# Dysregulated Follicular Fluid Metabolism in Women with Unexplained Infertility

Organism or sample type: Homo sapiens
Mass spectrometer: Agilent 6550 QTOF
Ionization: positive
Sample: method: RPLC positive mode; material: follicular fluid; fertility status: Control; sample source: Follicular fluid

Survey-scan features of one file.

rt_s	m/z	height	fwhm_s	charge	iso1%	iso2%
1066	250.0846	3.3e2	40	-	-	-
1066	335.0375	3.2e2	28	-	-	-
1069	165.0525	5.4e2	33	-	-	-
1069	151.0375	5.4e2	47	-	-	-
1069	153.0576	5.4e2	6	-	-	-
1069	204.0061	3.7e2	27	-	-	-
1069	255.1061	3.5e2	13	-	-	-
1069	176.1008	3.2e2	15	-	-	-
1069	358.8732	2.8e2	12	-	-	-
1070	157.9744	5.7e2	12	-	-	-
1070	193.0461	3.9e2	11	-	-	-
1070	115.0737	3.5e2	21	-	-	-
1071	195.0864	6.1e2	10	-	-	-
1071	184.0278	5.4e2	11	-	-	-
1071	103.9546	5.1e2	42	-	-	-
1071	239.0294	5.0e2	41	-	-	-
1071	117.9945	4.3e2	44	-	-	-
1073	189.9901	9.5e2	63	-	-	-
1073	164.9196	9.0e2	38	-	-	-
1073	187.0025	5.3e2	80	-	-	-
1073	155.9740	3.8e2	18	-	-	-
1075	113.9629	2.3e3	99	-	-	-
1075	227.0745	7.1e2	68	-	-	-
1075	198.0046	5.3e2	37	-	-	-
1075	153.0543	5.1e2	18	-	-	-
1075	170.0903	3.4e2	19	-	-	-
1075	114.9469	2.8e2	9	-	-	-
1076	268.0043	4.7e2	74	-	-	-
1076	209.1149	4.0e2	12	-	-	-
1076	316.0126	3.9e2	30	-	-	-
1076	134.0676	3.7e2	20	-	-	-
1076	155.1119	3.3e2	7	-	-	-
1076	155.0356	3.3e2	20	-	-	-
1077	155.0693	4.7e2	34	-	-	-
1077	142.0861	3.8e2	12	-	-	-
1077	385.3433	3.6e2	20	-	-	-
1080	109.0282	6.3e2	59	-	-	-
1080	128.0689	6.3e2	119	-	-	-
1080	218.0217	6.0e2	48	-	-	-
1080	103.0534	3.0e2	15	-	-	-
